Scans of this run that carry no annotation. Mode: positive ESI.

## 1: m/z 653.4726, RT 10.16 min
STRONG [25-100%]: 241.7840	264.2654	282.2742	653.4742. WEAK [0-25%]: 96.0846	109.0990	121.0976	249.0368	252.2609	253.2700	265.2692	266.2818	274.1702	284.2780	285.2511	368.3181	373.2246	538.5922	616.5906	634.6063	651.5123	651.5492.

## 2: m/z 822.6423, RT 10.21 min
STRONG [25-100%]: 184.0710	822.6531. WEAK [0-25%]: 82.0500	124.9987	310.3094	389.2644	407.2426	433.3555	467.3911	469.1937	482.5297	496.5280	522.5921	524.6044	550.6035	571.4762	616.5878	682.6666	752.7532	753.5880	763.5143	767.5515.

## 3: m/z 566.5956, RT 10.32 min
STRONG [25-100%]: 282.3156	284.2880	520.5801	521.5810	548.5765	564.6060. WEAK [0-25%]: 124.0858	217.1079	268.2863	282.2810	283.2747	284.3220	312.2879	462.4665	464.5181	465.4982	503.4514	504.4560	522.5677	532.5161	563.4599	564.4661.

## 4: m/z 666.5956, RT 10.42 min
STRONG [25-100%]: 76.9165	125.0847	135.0243	211.1933	245.1655	256.2573	264.2638	275.1228	280.0911	297.2575	309.3065	311.2201	351.2498	482.5319	510.5666	511.5739	522.4717	663.4692	663.6501	664.4635	664.6540	666.6030.

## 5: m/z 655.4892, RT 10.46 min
STRONG [25-100%]: 252.2662	264.2669	655.4864. WEAK [0-25%]: 112.0047	137.1302	164.0022	175.0124	231.0811	253.2643	265.2648	282.2816	295.2171	309.1622	335.2962	373.2262	395.2939	422.4327	492.5807	517.4233	522.6125	542.4867	616.5925.

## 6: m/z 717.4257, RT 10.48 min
STRONG [25-100%]: 184.0724	497.2776	498.2793	575.5006	577.5126. WEAK [0-25%]: 124.0870	125.0010	152.1160	193.1726	259.3187	264.2579	441.2169	499.2857	522.6093	576.5054	578.5258	579.5319	680.8244	715.3617	715.6074	715.6474	717.4226.

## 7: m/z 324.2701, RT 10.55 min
STRONG [25-100%]: 324.2714. WEAK [0-25%]: 95.0841	97.0637	98.0178	100.0236	101.0101	101.0420	109.0974	110.1067	116.0542	137.0556	149.0966	161.1268	185.1268	191.0317	205.0907	207.0741	265.1550	268.1741	281.1573	294.2189	322.3516.

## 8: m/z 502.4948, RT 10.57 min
STRONG [25-100%]: 124.0915	196.2100	202.1662	205.0738	250.1780	259.1012	259.1620	282.3287	286.3109	290.1889	462.4179	499.5631	500.4312	500.5150	502.4950. WEAK [0-25%]: 161.1320	162.0999	225.1095	261.1050	277.2875	334.1106	459.3579.

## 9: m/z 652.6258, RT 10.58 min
STRONG [25-100%]: 252.2654	264.2647	282.2749. WEAK [0-25%]: 96.0831	105.0658	145.1305	150.0205	163.1494	196.1682	197.1830	253.2766	262.2541	265.2683	283.2748	286.3228	373.2328	394.3646	515.4025	523.5605	589.5286	604.6100	617.6204.

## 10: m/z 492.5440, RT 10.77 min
STRONG [25-100%]: 111.1164	240.2416	252.2635	254.2489	254.2773	282.3082	450.4000	474.4962	490.4267	490.5232	492.5409. WEAK [0-25%]: 100.0871	107.0802	109.1035	219.0657	238.0558	242.2822	244.2577	258.2811	270.3145	291.2629	364.3810.

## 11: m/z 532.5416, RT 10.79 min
STRONG [25-100%]: 530.5386	532.5459. WEAK [0-25%]: 112.1374	121.0698	139.0740	151.1501	164.0752	218.0524	258.2798	279.1979	286.2978	299.0608	311.1511	322.2522	331.2320	352.3623	473.4242	478.4811	485.2931	487.3944	529.5501	530.4767.

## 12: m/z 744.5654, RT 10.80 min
STRONG [25-100%]: 149.1357	184.0711	466.5310	603.5350. WEAK [0-25%]: 124.0407	124.0845	125.0892	193.1204	194.9998	264.2627	265.2397	279.1281	286.3091	312.2918	483.3376	601.5197	604.5534	616.5689	680.4054	685.5200	741.6786	742.5861.

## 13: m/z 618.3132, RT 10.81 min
STRONG [25-100%]: 315.0594	333.0662	521.2250	522.2258	523.2209	616.5637. WEAK [0-25%]: 124.0827	264.2683	282.2766	287.1010	307.3092	316.0575	317.0529	334.0709	335.0632	336.0665	522.6026	524.2298	559.5221	577.2841	614.5950	615.6135.

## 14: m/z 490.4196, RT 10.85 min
STRONG [25-100%]: 254.2441	255.2458	270.3170	490.4232. WEAK [0-25%]: 120.9863	161.1265	195.0805	196.2345	222.0799	226.2527	256.2525	259.1037	264.2263	327.2305	431.3790	432.4118	444.3490	453.3873	487.2201	488.3849	488.4188	488.4715.

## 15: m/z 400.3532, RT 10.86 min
STRONG [25-100%]: 400.3523. WEAK [0-25%]: 107.0862	117.0588	134.0627	135.1467	139.0782	146.0944	151.1496	161.0735	191.1385	192.1650	243.0690	262.1011	273.1972	286.2597	302.2550	309.1789	328.1482	339.3188	398.2736	398.3133	398.3490.

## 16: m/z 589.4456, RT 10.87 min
STRONG [25-100%]: 160.9222	165.0870	251.1215	258.2724	264.2636	265.0995	282.2745	284.2887	299.3015	308.2902	467.5237	471.3226	496.3766	529.4558	531.4721	545.4184	587.4097	587.4562	587.4931	587.5452	587.5764	589.4440.

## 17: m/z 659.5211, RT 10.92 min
STRONG [25-100%]: 657.5046	659.5251. WEAK [0-25%]: 131.0649	139.1536	163.1089	164.0047	211.1650	264.2642	280.2982	283.2582	313.2971	319.2263	336.2544	375.2483	376.2481	392.3737	416.2386	521.4408	523.6220	538.6213	601.5259	640.5292.

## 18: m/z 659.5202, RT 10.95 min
STRONG [25-100%]: 657.5112	659.5209. WEAK [0-25%]: 109.1016	133.0661	141.1592	161.0942	175.1492	228.9737	259.1718	264.2713	282.3188	317.2065	319.2195	341.2892	375.2501	405.2560	482.5422	521.4485	533.4297	654.9893	657.5896	657.6783.

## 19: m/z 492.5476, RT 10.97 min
STRONG [25-100%]: 97.0773	97.1008	113.1351	124.1113	125.1387	139.1042	192.9874	242.2846	252.2645	253.1358	254.2444	270.3301	280.2912	294.3075	296.2991	335.2958	378.4078	399.2786	422.3953	490.4167	490.5406	492.5470.

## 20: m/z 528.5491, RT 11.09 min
STRONG [25-100%]: 508.5533	525.6008	526.5391	526.6013	528.5530. WEAK [0-25%]: 95.0863	121.0678	124.0874	126.0236	140.1476	144.0719	177.0939	195.1010	218.9196	228.2378	244.0972	268.3058	270.2495	273.2940	283.3107	287.3385	483.3676.

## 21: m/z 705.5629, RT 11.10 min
STRONG [25-100%]: 184.0725	705.5654. WEAK [0-25%]: 207.1663	248.2424	265.2725	272.2794	273.1790	299.1988	313.2697	356.3558	396.3301	438.3042	466.5361	467.5429	483.5420	510.5861	563.5198	602.4491	605.5486	667.2431	702.6688	703.5533.

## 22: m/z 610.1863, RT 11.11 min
STRONG [25-100%]: 221.0833	355.0693	356.0706	419.0006. WEAK [0-25%]: 147.0666	149.0439	167.0540	222.0802	239.0951	266.9946	268.0041	282.3124	285.0116	286.3097	357.0733	358.0593	400.9831	415.0340	492.5630	607.4955	607.5288	608.6451.

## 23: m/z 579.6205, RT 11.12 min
STRONG [25-100%]: 132.1014	254.2444	256.2617	270.3207	282.3172	284.2929	296.3373	298.3045	520.5793	521.5827	536.5774	537.5797. WEAK [0-25%]: 111.0940	183.0509	268.3005	283.3196	285.2872	338.3489	435.2846	466.5406	522.5774	576.5425.

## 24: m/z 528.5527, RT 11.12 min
STRONG [25-100%]: 525.5984	526.5328	528.5498. WEAK [0-25%]: 120.9653	127.0727	136.0436	140.1009	146.0282	210.0841	254.2871	261.1063	263.1533	270.2925	273.3011	286.3034	343.2177	361.2253	446.3828	468.5421	491.5511	526.4651	526.5895.

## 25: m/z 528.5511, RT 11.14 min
STRONG [25-100%]: 525.6031	526.5204	526.6019	528.5509. WEAK [0-25%]: 97.1052	127.1152	198.8651	243.2070	251.1358	267.2602	269.2899	272.2962	275.2830	279.0426	282.3175	289.3103	352.3634	359.1953	401.3091	427.4643	507.5861	508.5316.

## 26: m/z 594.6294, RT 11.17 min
STRONG [25-100%]: 264.2678	282.2818	591.5713	592.5458. WEAK [0-25%]: 173.1350	198.0192	237.2357	252.2790	256.2556	265.2739	270.3280	283.2891	287.2679	310.3177	328.3241	482.5253	492.5561	493.5534	524.5565	532.4748	548.6047	591.4936.

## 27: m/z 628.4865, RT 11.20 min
STRONG [25-100%]: 560.4941	561.4977. WEAK [0-25%]: 115.0881	133.1046	139.0288	151.1421	181.0806	193.0809	216.9344	234.1547	247.1208	259.1035	305.3004	313.2784	351.3030	518.5195	537.4619	545.7988	560.5970	562.5110	625.4850	626.4742.

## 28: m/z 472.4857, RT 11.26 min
STRONG [25-100%]: 340.3260	469.5393	470.3748	472.4845. WEAK [0-25%]: 111.1207	116.0685	161.1268	228.2002	235.2151	246.1069	273.2964	277.0982	298.3077	341.3241	358.3271	359.3302	428.3052	429.3344	431.2973	469.2873	470.4667	470.5439.

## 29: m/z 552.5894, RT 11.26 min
STRONG [25-100%]: 254.2804	282.3144	283.3155	311.2850	492.5497	493.5556	534.5551	550.6251. WEAK [0-25%]: 118.0894	122.1042	123.1140	137.0969	182.0776	242.2859	268.2978	292.1358	296.3321	352.3878	492.4745	520.5765	535.5540	549.5720.

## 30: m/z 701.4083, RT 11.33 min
STRONG [25-100%]: 184.0727	701.4130. WEAK [0-25%]: 124.9993	162.9930	166.0975	177.0349	185.0763	279.2401	287.1080	325.2677	341.2919	356.2940	363.1599	385.3205	552.2414	560.5014	561.5076	562.4941	605.5436	685.4401	699.3828	699.6448.

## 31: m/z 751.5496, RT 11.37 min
STRONG [25-100%]: 607.3918	608.3951	663.4523	664.4578	685.4303. WEAK [0-25%]: 94.0632	125.0052	164.0084	165.0794	184.0702	216.9220	229.1505	266.2563	389.3109	431.2593	441.2451	482.5450	483.5368	551.3340	655.6030	669.4593	686.4410.

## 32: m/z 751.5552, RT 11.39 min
STRONG [25-100%]: 184.0726	607.3881	663.4557	685.4407	686.4401. WEAK [0-25%]: 89.1083	90.0902	132.1779	157.1275	217.0731	291.2468	339.2834	361.2662	371.2293	404.0406	551.3347	609.4312	637.4894	664.4469	687.4316	707.4784	711.4761.

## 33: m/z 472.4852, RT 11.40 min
STRONG [25-100%]: 472.4820. WEAK [0-25%]: 157.1051	170.1863	172.1160	177.1598	207.1346	239.1220	357.1663	358.6933	424.3286	429.3434	432.4094	469.5479	470.3236	470.3797.

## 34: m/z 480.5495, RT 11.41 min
STRONG [25-100%]: 480.5490. WEAK [0-25%]: 112.1081	174.0569	240.2742	242.2890	245.1575	254.2801	255.2889	257.2046	258.2784	273.0935	284.3238	312.3275	328.3516	350.3581	464.3722	464.5170	465.5244	469.1783	475.5728	478.3188	478.5370.

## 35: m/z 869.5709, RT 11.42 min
STRONG [25-100%]: 207.1219	208.1096	209.1051. WEAK [0-25%]: 120.9629	124.0855	127.0500	148.0829	150.0642	160.9258	165.1137	202.1102	203.0913	204.1103	205.1379	206.1253	206.1832	207.0233	208.8924	209.1357	209.1469	210.1033	685.4523.

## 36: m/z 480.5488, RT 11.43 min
STRONG [25-100%]: 480.5500. WEAK [0-25%]: 97.1050	162.9949	227.2566	230.2483	254.2817	255.2913	256.2617	258.2694	259.2842	271.1651	286.3014	310.3524	313.0374	410.4194	423.2813	464.5144	466.2931	468.5237	474.9095	478.4986	478.5425.

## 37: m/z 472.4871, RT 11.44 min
STRONG [25-100%]: 470.3837	472.4851. WEAK [0-25%]: 172.1110	186.0860	193.0874	246.0795	341.2860	344.1898	375.2353	383.1828	385.0451	388.3406	411.2575	416.8844	427.2990	431.1994	456.4466	469.3718	469.5297	470.4405.

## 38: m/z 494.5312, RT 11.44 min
STRONG [25-100%]: 254.2797	270.2820	492.5537	494.5330. WEAK [0-25%]: 97.1050	161.0213	173.0040	178.1536	187.0336	209.1884	226.2568	242.2433	244.2773	245.2632	248.2328	282.2765	354.2983	357.2643	380.4287	406.2216	478.5294	492.3203.

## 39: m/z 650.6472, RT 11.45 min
STRONG [25-100%]: 264.2657	265.2698	282.2756. WEAK [0-25%]: 121.0983	156.1374	252.2681	265.3015	270.2428	277.0796	283.2860	284.3022	292.2963	300.2965	368.3979	395.3293	517.5631	630.6472	632.6157	632.6523	647.6279	648.5870	648.6234.

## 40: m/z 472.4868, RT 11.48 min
STRONG [25-100%]: 472.4869. WEAK [0-25%]: 124.0806	132.1072	153.0577	191.0679	219.2019	243.2933	246.1232	256.1725	259.2841	286.3148	293.1295	318.0801	325.0098	340.3208	343.2352	417.3797	428.2035	429.2737	470.3213	470.3772	470.4275.

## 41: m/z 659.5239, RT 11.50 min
STRONG [25-100%]: 495.2684	551.3266	607.3960	659.5234. WEAK [0-25%]: 123.0994	124.0319	124.0836	144.0742	163.1497	165.1618	177.1123	233.0742	291.2198	291.2436	292.2860	353.1990	353.3559	521.4613	608.3917	617.5610	641.6174	656.6618.

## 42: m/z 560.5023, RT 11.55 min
STRONG [25-100%]: 558.5601	560.5023. WEAK [0-25%]: 124.0837	125.0835	156.1523	166.0971	195.0925	251.1195	282.2691	283.2720	286.3035	296.2657	303.1384	304.1603	319.2547	377.2172	447.3439	499.4885	515.2094	518.4589	540.7418	557.5082.

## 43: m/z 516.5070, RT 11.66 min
STRONG [25-100%]: 132.1021	514.5332. WEAK [0-25%]: 121.0979	123.0416	124.0536	164.1129	204.0726	219.1275	242.2826	254.2787	257.2864	262.2558	282.2703	282.3115	286.3148	311.1888	318.2527	319.1364	353.1715	357.9659	361.3364	516.5067.

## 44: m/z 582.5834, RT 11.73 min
STRONG [25-100%]: 264.2676	286.3083	298.3099	311.2876	520.5863	579.3541	582.5842. WEAK [0-25%]: 95.0841	123.0418	130.0925	242.2489	255.1103	282.3091	284.3350	285.2891	297.3336	299.3145	312.3897	342.3216	493.5586	521.5884	536.2224.

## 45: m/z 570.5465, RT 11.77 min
STRONG [25-100%]: 283.2614	311.2925	312.2939. WEAK [0-25%]: 112.1225	151.1157	162.9919	166.1004	240.2726	255.2817	256.2659	273.1025	282.2829	282.3145	291.2293	300.2908	304.2823	312.3239	313.2947	329.3347	568.4603	568.5557	568.5907.

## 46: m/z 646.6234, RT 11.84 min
STRONG [25-100%]: 264.2657	646.6277. WEAK [0-25%]: 97.0832	110.0694	124.0849	139.0853	237.1519	264.2331	279.1473	282.2828	284.2975	296.1792	299.1460	301.2953	322.3513	371.1096	376.9766	494.5632	536.5739	643.5193	644.5562	644.6098.

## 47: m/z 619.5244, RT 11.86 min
STRONG [25-100%]: 617.5098	619.5255. WEAK [0-25%]: 121.1000	124.0832	150.1127	201.0507	210.1257	252.2569	278.2510	287.2663	410.4296	429.2594	481.5499	494.5602	559.5036	567.5900	604.6241	616.4393	616.6694	617.3014	617.4672	617.5940.

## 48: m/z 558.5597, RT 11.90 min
STRONG [25-100%]: 556.5787	558.5618. WEAK [0-25%]: 95.0865	107.0869	111.0982	120.0792	124.0854	136.0829	194.0808	205.0376	253.2605	275.0983	280.3059	301.0658	447.4037	498.2508	514.4572	516.5040	517.5078	555.5675	556.2979	556.6496.

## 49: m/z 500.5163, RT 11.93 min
STRONG [25-100%]: 497.5739	500.5146. WEAK [0-25%]: 111.1127	123.0400	151.0746	177.1628	197.1529	207.1492	221.1105	245.2945	254.1404	258.2930	260.2841	271.3094	272.3287	301.0793	329.3181	363.1163	457.4328	493.5047	496.4414	498.5799.

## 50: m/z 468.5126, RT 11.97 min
STRONG [25-100%]: 240.2634	466.5343	468.5130. WEAK [0-25%]: 120.9888	132.0978	213.2384	226.2522	229.1120	240.2359	241.2661	242.2867	244.2612	254.2790	255.2883	258.2761	268.2981	270.3154	272.2951	273.2999	374.2494	403.3531	450.5065.

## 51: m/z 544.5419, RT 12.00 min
STRONG [25-100%]: 541.5511	542.5577. WEAK [0-25%]: 118.0874	130.1516	150.0547	153.1140	162.9987	196.8789	207.1001	218.9162	240.2606	257.0829	266.2928	268.2851	304.3124	425.3855	427.1833	447.2171	472.4771	488.4687	542.3973	542.8558.

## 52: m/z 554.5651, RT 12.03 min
STRONG [25-100%]: 282.3108	492.5509	494.5656	554.5657. WEAK [0-25%]: 252.2605	254.2832	256.2927	258.2824	264.2639	283.3515	371.2821	489.2986	493.5552	495.5637	506.5586	507.5762	516.5151	534.5539	535.5615	551.5831	551.6335	552.6069.

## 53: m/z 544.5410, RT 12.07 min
STRONG [25-100%]: 541.5498	541.5969	542.5602	544.5430. WEAK [0-25%]: 98.1064	110.0734	124.0870	127.1079	131.0762	162.0442	218.0492	248.1384	283.3149	286.3024	301.2095	302.3042	307.2880	319.2533	343.2308	399.2115	524.5319	542.6268.

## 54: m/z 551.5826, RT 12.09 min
STRONG [25-100%]: 254.2732	264.2652	266.2786	268.2996	270.3106	282.3114	284.2954	492.5471	493.5533	494.5633	495.5728	506.5660	534.5505	548.5831	549.5814. WEAK [0-25%]: 226.2466	271.3076	283.3145	296.3271	507.5525	535.5610	548.5952.

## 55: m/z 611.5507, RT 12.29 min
STRONG [25-100%]: 264.2655	282.3150	609.5994	611.5506. WEAK [0-25%]: 151.1478	162.1319	221.1132	250.2647	268.3179	279.2777	282.2711	286.3282	323.1916	347.7615	355.1817	386.2239	464.5130	482.5252	492.5991	510.5575	513.1492	609.3461.

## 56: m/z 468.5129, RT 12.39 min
STRONG [25-100%]: 468.5133. WEAK [0-25%]: 218.1667	224.2395	226.2532	226.9866	227.2580	239.1126	240.2630	241.2816	243.0945	244.2660	258.2801	268.2978	273.2868	283.3117	287.1997	302.0866	380.4242	422.4753	450.5037	453.5157	466.5353.

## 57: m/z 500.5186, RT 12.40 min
STRONG [25-100%]: 497.5742	498.5716	500.5181. WEAK [0-25%]: 149.0215	191.0621	197.0770	219.1191	255.2861	258.2764	259.2005	265.2104	269.3070	359.1939	403.3293	411.2326	441.5220	455.3464	462.3214	476.4868	479.5249	497.3441	497.4070.

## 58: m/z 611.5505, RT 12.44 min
STRONG [25-100%]: 611.5499. WEAK [0-25%]: 98.0908	123.1236	150.0499	209.0760	250.2475	254.2795	264.2739	265.2713	282.3117	283.3186	284.2917	306.2820	327.2497	341.3035	480.4834	482.5249	567.4451	608.5799	608.6511	609.6199	609.7404.

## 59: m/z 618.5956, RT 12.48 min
STRONG [25-100%]: 264.2623	616.5794	618.5914. WEAK [0-25%]: 109.0995	124.0848	178.0949	243.9413	255.2311	279.1444	280.2516	282.2753	283.2538	296.2645	307.1905	313.2900	353.3515	363.2440	494.5701	536.5654	559.5090	570.4984	615.5212.

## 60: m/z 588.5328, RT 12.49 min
STRONG [25-100%]: 588.5349. WEAK [0-25%]: 105.0700	111.1146	135.1265	221.1191	222.1431	286.3080	307.3126	308.2955	309.2926	322.3380	325.3194	325.3897	326.3217	427.7303	449.7604	521.5458	544.5529	577.5769	585.5308	585.6235	586.5346.

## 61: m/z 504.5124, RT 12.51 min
STRONG [25-100%]: 504.5158. WEAK [0-25%]: 92.0577	107.0599	111.0790	147.9969	166.0904	179.1019	235.9539	240.2792	242.2926	245.0948	254.1432	259.1399	266.2832	337.2615	354.9568	447.3099	485.2975	501.4470	501.5267	502.5240	502.5607.

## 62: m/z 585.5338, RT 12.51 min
STRONG [25-100%]: 282.3082	585.5300. WEAK [0-25%]: 118.0896	157.1050	177.0408	177.0804	190.9853	193.1094	194.0137	197.0660	207.2089	245.1104	275.1205	279.1580	286.2910	307.3112	308.2960	311.0319	325.3178	479.5340	516.2789	582.5904.

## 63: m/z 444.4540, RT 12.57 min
STRONG [25-100%]: 444.4561. WEAK [0-25%]: 135.1193	165.1206	176.0590	193.1256	229.1961	237.1123	245.0913	249.2511	255.1202	293.2105	334.1976	343.1643	372.3402	373.2729	383.4542	385.3757	393.9263	442.3097	442.3412	442.4160	442.4745.

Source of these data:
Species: Homo sapiens
Acquired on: maXis
Study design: Sputum from cystic fibrosis patients was cultured at different pH values (5 to 8.5) to see how pH changes the sputum metabolome. Each patient sample is compared across the pH series, with uncultured sputum and a control series (Con) also included.
Sample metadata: clinical group: cystic fibrosis; material: cystic fibrosis sputum; dose: pH 6.5; treatment: culture in medium at set pH
Project: WinCF pH Experiment Dec 2015
Tags: Cystic Fibrosis
Repository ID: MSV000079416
